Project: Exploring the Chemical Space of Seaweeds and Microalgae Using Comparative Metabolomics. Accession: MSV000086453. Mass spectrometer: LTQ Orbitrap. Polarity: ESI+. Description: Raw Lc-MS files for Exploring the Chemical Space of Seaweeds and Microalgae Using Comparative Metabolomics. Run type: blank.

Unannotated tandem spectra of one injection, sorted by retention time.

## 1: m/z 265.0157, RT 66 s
241.9990[1000]
80.9478[187]
218.9834[167]
206.8935[138]
196.8647[116]
196.9610[94]
265.0156[48]
82.9448[35]
223.9882[34]

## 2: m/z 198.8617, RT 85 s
82.9448[1000]
80.9478[424]

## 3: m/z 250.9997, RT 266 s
174.9920[1000]
98.9842[672]

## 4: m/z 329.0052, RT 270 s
252.9969[1000]
251.0000[549]
174.9921[318]
176.9892[139]
98.9843[118]
252.0032[91]
195.1227[42]

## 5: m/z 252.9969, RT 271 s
98.9842[1000]
176.9891[675]
174.9921[656]
203.7951[85]
199.2354[64]
136.8804[62]
228.9215[61]
67.9131[58]
186.9862[57]
74.9279[56]
94.0364[55]
209.1384[54]
230.1311[54]
166.0698[52]
152.9263[51]
212.8607[51]
241.9510[51]
211.0323[50]
66.9274[48]
82.8673[47]
60.9310[45]
90.0712[43]

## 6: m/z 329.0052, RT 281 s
252.9967[1000]
250.9997[560]
174.9920[342]
176.9889[148]
98.9840[123]
252.0030[77]

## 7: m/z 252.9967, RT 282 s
98.9841[1000]
176.9890[699]
174.9919[632]
203.7965[80]
250.2017[69]
134.9348[62]
213.9063[62]
163.0536[61]
138.8214[59]
107.9276[55]
111.8457[55]
202.7844[55]
195.0814[54]
198.1449[51]

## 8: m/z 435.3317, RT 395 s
336.2274[1000]
226.1909[575]
322.2482[419]
417.3214[343]
209.1646[326]
210.1486[174]
335.2434[51]
228.1592[50]
321.2645[34]

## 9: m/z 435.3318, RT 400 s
336.2273[1000]
322.2480[693]
226.1909[615]
209.1645[386]
417.3213[348]
210.1485[175]
228.1590[56]
321.2640[55]
335.2437[54]
339.2746[41]
391.2842[32]

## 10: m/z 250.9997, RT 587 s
174.9920[1000]
98.9841[667]
200.7719[44]
189.9599[34]
227.1477[33]
148.0910[33]
145.9044[33]

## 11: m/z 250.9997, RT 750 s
174.9920[1000]
98.9841[641]
200.7659[50]
211.1827[47]
203.7908[42]
236.1105[36]
219.2762[36]
80.0621[36]
129.9834[33]
226.1839[32]
133.0873[32]

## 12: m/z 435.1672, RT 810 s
390.1086[1000]
267.0583[271]
308.0306[128]
391.1121[120]
294.1053[112]
290.0741[35]

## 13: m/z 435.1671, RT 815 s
390.1086[1000]
267.0583[272]
391.1121[138]
294.1055[120]
308.0307[114]
290.0741[45]

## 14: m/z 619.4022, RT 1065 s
619.4018[1000]
391.2843[182]
561.3609[91]
503.3188[52]
387.2357[52]
445.2768[51]
545.3684[40]
329.1928[34]
448.2343[33]
389.4278[32]
563.3746[32]
519.2772[31]
331.1031[28]
329.3136[28]
487.3212[27]
371.0596[27]
252.1314[27]
584.8546[27]
239.9500[26]
199.2138[23]
223.1964[23]
365.2041[22]
200.9509[22]
376.1726[22]
194.2158[21]
546.8701[21]
388.1980[20]
475.3315[20]

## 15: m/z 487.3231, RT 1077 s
429.2817[1000]
445.2765[865]
430.2847[255]
446.2800[173]
271.1510[167]
387.2353[148]
371.2393[141]
329.1926[91]
252.1434[87]
195.1228[86]
256.2537[79]
354.8940[70]
294.9049[67]
208.0045[65]
437.7405[63]
389.4046[63]
376.8219[62]
347.4305[61]
228.8989[56]
448.7107[56]
481.7136[54]
312.3311[53]

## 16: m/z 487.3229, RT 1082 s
429.2814[1000]
445.2764[979]
387.2340[206]
446.2797[189]
430.2841[171]
271.1507[170]
473.0302[96]
448.2498[92]
371.2398[86]
389.2486[76]
293.2179[70]
256.3052[69]
389.4170[69]
293.2721[67]
256.7534[65]
252.1414[60]
380.2385[59]
256.7933[55]
190.0760[53]
145.8890[52]
152.0415[51]
143.9898[51]
273.1436[50]
446.8087[50]
120.1479[48]
136.1088[45]
130.1474[45]

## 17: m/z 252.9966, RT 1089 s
98.9841[1000]
176.9889[689]
174.9919[684]
175.9954[50]

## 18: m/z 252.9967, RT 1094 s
98.9841[1000]
174.9920[744]
176.9890[684]
175.9955[61]

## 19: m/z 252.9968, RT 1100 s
98.9842[1000]
174.9921[668]
176.9890[630]
175.9950[59]

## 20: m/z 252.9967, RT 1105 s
98.9841[1000]
174.9920[709]
176.9888[631]
199.2275[70]
77.0795[59]
83.0600[52]
147.9884[50]
104.9993[44]
83.1157[42]
68.0024[38]
128.8259[37]
120.0243[36]

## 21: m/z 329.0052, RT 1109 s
252.9967[1000]
250.9998[543]
174.9920[312]
176.9889[151]
98.9841[119]
252.0030[105]

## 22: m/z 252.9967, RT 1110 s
98.9841[1000]
174.9920[777]
176.9891[743]
83.0604[92]
203.7842[81]
78.0391[74]
81.9821[65]
95.1066[61]
137.9716[58]
108.9020[55]
137.0534[54]
206.9613[53]

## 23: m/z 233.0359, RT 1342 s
233.0359[1000]
215.0255[195]
156.8006[42]
88.1114[41]
203.7797[39]
118.1157[35]
144.9098[33]
79.0062[33]
169.0176[32]
189.9844[29]
199.8328[29]
193.1723[28]
65.0556[27]
58.0375[27]

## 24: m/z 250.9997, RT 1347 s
174.9919[1000]
98.9841[744]
199.2425[71]
203.7809[59]
91.0601[54]
59.9577[54]
230.8193[53]
83.0603[53]
143.9830[48]
211.1325[45]
63.0416[44]
64.0866[42]
201.9225[40]
95.9078[40]
55.9457[39]

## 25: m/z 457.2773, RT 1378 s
313.1616[1000]
369.2241[459]
391.2843[387]
314.1656[150]
448.2978[110]
199.2426[78]
370.2265[78]
389.4666[71]
293.2147[68]
252.1491[66]
256.2791[66]
252.1666[66]
293.1182[65]
373.7247[63]
166.0976[61]
322.1209[59]
361.7797[58]
310.0324[57]
259.7558[57]
252.8280[56]
391.4389[55]
170.1279[54]
404.4054[52]
121.1250[52]
135.1572[52]
414.2975[51]
401.8019[51]
188.0893[50]

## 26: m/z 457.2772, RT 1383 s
313.1616[1000]
391.2843[465]
369.2238[336]
448.2899[108]
256.2446[100]
389.4129[97]
389.4672[95]
252.1676[78]
291.1333[75]
302.7319[74]
129.1390[71]
347.0644[63]
261.7078[63]
366.9657[62]
262.2020[59]
205.8623[58]
174.1826[57]
329.3679[56]
148.9526[55]
127.1027[52]

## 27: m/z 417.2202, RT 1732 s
381.2426[1000]
382.2457[137]
317.2450[80]
389.4200[35]

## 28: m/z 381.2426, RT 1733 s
317.2444[1000]
318.2491[133]
252.1182[40]
293.2379[39]
329.2975[39]

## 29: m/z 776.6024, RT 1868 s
495.2915[1000]
521.3067[797]
496.2952[248]
522.3105[167]
645.4159[132]
448.2084[128]
472.3625[95]
520.3600[92]
473.0847[92]
391.2828[87]
252.1172[83]
302.7738[76]
373.8461[71]
449.2287[70]
293.3606[69]
317.2997[68]
247.7913[67]
697.5002[66]
437.3252[65]
457.3302[64]
414.0854[63]
483.3486[60]
405.2243[57]
296.7827[57]
293.8005[57]
292.3418[53]

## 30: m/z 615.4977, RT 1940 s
597.4863[1000]
598.4887[302]
523.4496[203]
541.4593[156]
337.2728[67]
448.1953[66]
505.3856[55]
329.2860[52]
335.2576[52]
505.4380[48]
252.1105[47]
293.2655[42]
339.2897[40]
545.0699[40]
389.4760[39]
531.4014[39]
473.0292[39]
373.7541[38]
419.0119[37]
323.1578[36]
249.9855[36]
333.2455[36]
434.9076[35]
542.4590[34]
396.8527[34]
379.3323[34]
320.2341[34]
206.8998[34]

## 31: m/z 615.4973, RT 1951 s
597.4865[1000]
598.4891[285]
523.4495[203]
541.4595[115]
335.2570[102]
337.2736[95]
448.2156[73]
203.7702[71]
524.4545[69]
503.3711[60]
199.2066[58]
389.4713[57]
559.4684[52]
433.7252[50]
293.2153[49]
373.7516[49]
293.2625[49]
605.5710[48]
329.3004[46]
317.0949[43]
473.0288[43]
287.1595[43]
346.2859[42]
398.6795[42]
363.4167[41]
199.1495[41]
169.0748[41]
587.9069[39]

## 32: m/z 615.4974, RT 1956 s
597.4866[1000]
598.4908[299]
523.4493[197]
541.4600[98]
448.2190[84]
337.2738[76]
252.1234[64]
335.2596[61]
531.3997[56]
302.7268[50]
542.4618[47]
418.9997[47]
224.2830[46]
542.7810[46]
519.0535[45]
473.0137[45]
557.4565[45]
337.1298[43]
199.0451[43]
435.4989[43]
293.2067[42]
247.1405[41]
300.7626[40]
337.1858[40]
191.2326[40]
169.1700[40]
236.7750[39]
411.4122[39]

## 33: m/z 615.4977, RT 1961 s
597.4861[1000]
598.4902[326]
523.4499[236]
541.4622[139]
337.2733[90]
473.0357[83]
448.2147[78]
256.3034[76]
203.7681[76]
538.2006[69]
293.1431[67]
305.7534[66]
194.2264[64]
524.4554[64]
292.7802[63]
252.1300[62]
478.4480[58]
252.1110[57]
390.9220[56]
366.2215[54]
572.2208[52]
495.6980[49]

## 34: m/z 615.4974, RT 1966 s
597.4861[1000]
598.4893[223]
523.4484[159]
448.2263[153]
329.3086[112]
541.4586[98]
337.2743[84]
512.2034[81]
391.2801[77]
337.2951[72]
246.2705[69]
293.3308[68]
293.3363[68]
165.1423[67]
540.4612[67]
334.6877[65]
210.2365[65]
289.7761[61]
379.7622[60]
612.9189[60]
509.9264[58]
188.0006[58]
349.2692[54]

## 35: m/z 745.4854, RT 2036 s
517.2772[1000]
469.2773[421]
518.2806[235]
470.2816[89]

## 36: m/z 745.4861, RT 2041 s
517.2773[1000]
469.2773[435]
518.2805[235]
470.2806[82]

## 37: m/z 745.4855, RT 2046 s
517.2774[1000]
469.2774[417]
518.2803[244]
470.2814[81]

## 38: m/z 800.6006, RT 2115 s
523.3226[1000]
517.2760[449]
519.2928[235]
518.2789[232]
524.3250[173]
521.3066[127]
522.3120[104]
544.3636[73]
472.3622[44]
645.4205[43]
389.4146[42]
391.2845[36]
473.0354[36]
525.3317[31]
739.6878[31]
293.2489[30]

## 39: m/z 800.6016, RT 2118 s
523.3223[1000]
517.2759[521]
519.2920[250]
524.3255[221]
518.2793[201]
521.3083[92]
522.3104[82]
645.4296[50]
544.3619[38]
389.4509[38]
525.3284[37]
448.2184[33]
293.2634[31]

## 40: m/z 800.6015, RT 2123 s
523.3226[1000]
517.2758[517]
519.2925[321]
518.2795[249]
524.3262[183]
521.3083[83]
522.3094[56]
544.3663[55]
448.1935[44]
645.3984[35]
389.4579[34]
472.3633[33]
739.6938[32]
293.3587[31]

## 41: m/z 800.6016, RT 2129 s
523.3225[1000]
517.2758[558]
519.2919[340]
518.2794[205]
524.3264[176]
521.3066[56]
544.3625[55]
448.2114[46]
645.4254[41]
472.3601[36]
732.3765[31]
522.3083[30]

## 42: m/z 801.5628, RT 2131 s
523.3225[1000]
519.2915[478]
517.2759[397]
524.3269[280]
518.2791[178]
520.2949[88]
448.2122[49]
544.3644[44]
472.3622[41]
645.4255[39]
525.3254[34]
329.2995[31]

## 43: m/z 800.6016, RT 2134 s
523.3226[1000]
517.2760[548]
519.2914[349]
518.2794[173]
524.3259[150]
544.3629[69]
521.3093[57]
472.3637[50]
448.2131[44]
645.4222[43]
252.1200[35]
732.7077[32]

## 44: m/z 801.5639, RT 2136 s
523.3229[1000]
517.2768[459]
519.2923[455]
524.3264[252]
518.2793[152]
520.2960[132]
544.3621[57]
448.2155[43]
645.4309[41]
389.4602[35]
472.3632[33]

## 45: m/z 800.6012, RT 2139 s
523.3230[1000]
517.2766[597]
519.2920[490]
518.2797[194]
524.3268[148]
544.3621[59]
472.3639[54]
645.4418[42]
389.4794[39]
615.4911[37]
448.2235[36]
252.1263[35]
740.6995[33]
373.7608[31]
473.0431[30]

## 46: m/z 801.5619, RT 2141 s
523.3230[1000]
519.2921[543]
517.2765[418]
524.3264[284]
518.2787[138]
520.2960[133]
472.3615[51]
544.3631[50]
448.2188[45]
645.4368[42]
389.4391[36]
525.3304[36]
329.3041[32]

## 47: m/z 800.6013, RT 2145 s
523.3232[1000]
517.2764[574]
519.2926[442]
518.2802[122]
524.3271[108]
472.3639[66]
739.6938[61]
389.4424[47]
544.3633[43]
448.2211[40]
538.2094[32]
473.0407[32]
756.6079[31]

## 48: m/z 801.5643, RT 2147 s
523.3234[1000]
519.2926[650]
517.2766[500]
524.3267[293]
520.2957[156]
518.2797[136]
448.2274[66]
544.3632[65]
645.4504[46]
790.0063[38]
545.3702[38]
472.3623[37]
739.6938[37]
459.4262[34]
389.4200[33]
652.9130[33]

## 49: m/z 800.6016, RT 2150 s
523.3231[1000]
519.2924[517]
517.2766[513]
518.2805[175]
524.3282[138]
544.3633[90]
472.3633[56]
645.4578[54]
448.2378[52]
473.0364[47]
329.3155[44]
389.4795[31]
741.5257[30]

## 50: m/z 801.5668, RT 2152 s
523.3237[1000]
519.2925[642]
517.2769[425]
524.3275[229]
520.2957[145]
518.2814[115]
544.3634[68]
472.3639[59]
645.4492[52]
448.2283[47]
329.3104[43]
781.7360[40]
473.0291[37]
526.7329[34]
584.1798[32]
645.5015[30]

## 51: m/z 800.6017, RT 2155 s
523.3235[1000]
519.2930[631]
517.2770[529]
518.2795[126]
524.3256[108]
645.4468[70]
544.3658[69]
448.2259[64]
472.3640[48]
252.1265[45]
329.3095[45]
767.4457[42]
353.2651[38]
517.1407[37]
494.6595[37]
497.3069[37]
663.3299[36]
389.4455[34]
379.0818[33]
644.8707[33]
240.8711[32]
256.3018[32]
293.3194[31]
